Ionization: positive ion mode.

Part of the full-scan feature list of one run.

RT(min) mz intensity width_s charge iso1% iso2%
12.53 113.969 3.3e1 4 - - -
12.53 141.968 3.2e1 6 - - -
12.53 115.967 2.9e1 18 - - -
12.54 184.985 3.2e1 4 - - -
12.55 143.962 3.5e1 9 - - -
12.55 165.987 1.5e1 7 - - -
12.57 301.125 4.3e1 3 - - -
12.57 113.966 3.0e1 7 1 14 -
12.57 149.025 5.5e1 6 - - -
12.57 340.347 2.5e1 7 - - -
12.58 113.970 2.9e1 13 - - -
12.58 113.020 2.4e1 20 - - -
12.58 335.241 1.9e1 6 - - -
12.59 279.145 1.5e1 3 - - -
12.60 524.263 2.6e1 5 - - -
12.61 130.970 1.3e1 6 - - -
12.63 145.952 1.8e1 4 - - -
12.63 101.075 1.6e1 12 - - -
12.63 100.015 1.5e1 13 - - -
12.67 143.960 3.4e1 10 - - -
12.67 140.997 3.1e1 14 - - -
12.67 156.986 1.2e1 4 - - -
12.68 125.968 1.3e1 4 - - -
12.70 112.519 2.8e1 25 - - -
12.70 301.123 1.3e1 3 - - -
12.71 546.283 7.5e1 5 - - -
12.72 141.967 4.5e1 5 - - -
12.72 165.988 1.5e1 6 - - -
12.73 423.288 1.4e1 3 - - -
12.73 284.905 1.3e1 9 - - -
12.74 110.022 2.8e1 35 - - -
12.74 588.326 7.8e1 3 - - -
12.74 184.980 5.3e1 14 - - -
12.74 622.318 5.1e1 3 - - -
12.75 588.315 6.4e1 5 - - -
12.77 101.076 1.5e1 10 - - -
12.78 241.874 2.1e1 3 - - -
12.79 113.967 3.7e1 8 - - -
12.79 140.994 2.9e1 5 - - -
12.79 186.973 2.9e1 12 - - -
12.79 223.979 1.7e1 7 - - -
12.80 115.971 2.2e1 5 - - -
12.81 158.961 4.2e1 5 - - -
12.82 335.242 3.4e1 6 - - -
12.83 143.959 4.3e1 3 - - -
12.84 340.339 3.1e1 6 - - -
12.85 489.228 2.5e1 5 - - -
12.86 471.215 2.3e1 5 - - -
12.90 473.239 5.8e1 4 - - -
12.91 567.169 2.3e1 4 - - -
12.91 471.208 1.9e1 4 - - -
12.91 100.014 1.2e1 10 - - -
12.92 510.262 4.3e1 5 - - -
12.92 475.114 1.4e1 3 - - -
12.93 563.160 3.0e1 3 - - -
12.93 566.177 2.0e1 6 - - -
12.93 302.963 1.9e1 7 - - -
12.93 469.082 1.5e1 4 - - -
12.94 115.967 2.9e1 13 - - -
12.94 263.227 2.7e1 4 - - -
12.95 565.164 5.2e1 8 - - -
12.95 474.227 1.6e1 5 - - -
12.96 483.102 1.5e1 3 - - -
12.96 269.169 1.4e1 5 - - -
12.98 340.337 2.5e1 7 - - -
12.98 748.355 2.0e1 3 - - -
12.98 567.179 1.2e1 4 - - -
12.99 812.395 4.6e1 4 - - -
12.99 747.376 4.5e1 4 - - -
12.99 143.963 3.7e1 4 - - -
12.99 113.017 3.1e1 9 - - -
12.99 140.994 2.6e1 5 - - -
13.00 545.339 5.3e1 6 - - -
13.01 158.959 2.8e1 6 - - -
13.01 464.195 2.4e1 4 - - -
13.01 722.441 1.9e1 6 - - -
13.01 223.985 1.7e1 5 - - -
13.01 101.077 1.6e1 6 - - -
13.01 659.314 6.4e1 4 - - -
13.01 466.194 4.9e1 3 - - -
13.01 926.355 1.7e1 4 - - -
13.01 303.678 1.4e1 3 - - -
13.01 749.362 1.4e1 3 - - -
13.02 890.465 6.6e1 5 - - -
13.02 829.374 1.3e1 4 - - -
13.03 465.182 6.7e1 8 2 59 -
13.03 139.990 6.0e1 43 - - -
13.03 897.407 2.8e1 4 - - -
13.03 727.402 1.6e1 5 - - -
13.04 243.882 2.6e1 6 - - -
13.04 145.960 2.0e1 6 - - -
13.06 140.997 3.1e1 4 - - -
13.06 340.344 2.6e1 4 - - -
13.06 683.388 1.6e1 7 - - -
13.06 158.002 1.6e1 5 - - -
13.08 634.414 2.0e1 3 - - -
13.09 154.966 1.9e1 4 - - -
13.10 545.338 7.7e1 4 - - -
13.10 742.414 2.1e1 4 - - -
13.11 711.409 6.5e1 5 - - -
